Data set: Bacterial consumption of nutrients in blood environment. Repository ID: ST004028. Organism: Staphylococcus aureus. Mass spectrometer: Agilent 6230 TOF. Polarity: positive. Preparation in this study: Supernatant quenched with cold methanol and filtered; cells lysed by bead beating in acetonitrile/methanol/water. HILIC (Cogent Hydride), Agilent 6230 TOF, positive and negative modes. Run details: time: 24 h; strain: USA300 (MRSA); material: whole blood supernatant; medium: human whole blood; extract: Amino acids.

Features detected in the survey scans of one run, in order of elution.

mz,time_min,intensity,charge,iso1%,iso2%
165.009,23.47,6.3e3,-,-,-
278.214,23.48,1.8e4,-,-,-
104.105,23.48,1.2e4,-,-,-
199.127,23.48,1.0e4,-,-,-
352.956,23.48,7.2e3,-,-,-
200.030,23.50,1.2e4,-,-,-
273.084,23.50,9.8e3,-,-,-
104.059,23.50,7.2e3,-,-,-
292.145,23.50,6.6e3,-,-,-
192.084,23.52,1.1e4,-,-,-
277.127,23.52,1.0e4,-,-,-
219.137,23.53,6.8e3,-,-,-
263.092,23.55,1.8e4,-,-,-
182.994,23.55,1.0e4,-,-,-
113.047,23.55,9.5e3,-,-,-
329.158,23.57,8.4e3,-,-,-
115.080,23.58,1.3e4,-,-,-
279.213,23.58,6.9e3,-,-,-
233.081,23.60,1.4e4,-,-,-
327.144,23.60,1.2e4,-,-,-
297.153,23.60,1.1e4,-,-,-
323.155,23.60,9.3e3,-,-,-
276.089,23.60,8.1e3,-,-,-
174.141,23.62,6.4e3,-,-,-
250.177,23.63,7.3e3,-,-,-
159.010,23.65,1.3e4,-,-,-
302.974,23.65,6.8e3,-,-,-
159.076,23.65,6.8e3,-,-,-
278.204,23.68,1.8e4,-,-,-
273.082,23.68,8.8e3,-,-,-
182.991,23.70,1.1e4,-,-,-
321.029,23.72,7.9e3,-,-,-
321.136,23.72,6.5e3,-,-,-
189.059,23.72,6.4e3,-,-,-
218.149,23.72,6.4e3,-,-,-
280.156,23.73,1.0e4,-,-,-
209.187,23.73,6.7e3,-,-,-
277.130,23.75,1.0e4,-,-,-
248.154,23.75,8.0e3,-,-,-
216.090,23.75,7.9e3,-,-,-
266.111,23.75,7.5e3,-,-,-
127.047,23.77,3.2e4,-,-,-
171.087,23.77,1.6e4,-,-,-
322.244,23.77,7.7e3,-,-,-
76.036,23.78,1.6e4,-,-,-
278.213,23.80,1.6e4,-,-,-
285.113,23.80,1.3e4,-,-,-
323.159,23.80,9.1e3,-,-,-
240.126,23.80,9.0e3,-,-,-
309.142,23.82,1.5e4,-,-,-
248.084,23.82,1.2e4,-,-,-
200.036,23.83,1.2e4,-,-,-
279.126,23.85,1.4e4,-,-,-
127.069,23.87,2.9e4,-,-,-
287.090,23.87,1.3e4,-,-,-
254.117,23.88,9.7e3,-,-,-
266.115,23.92,7.2e3,-,-,-
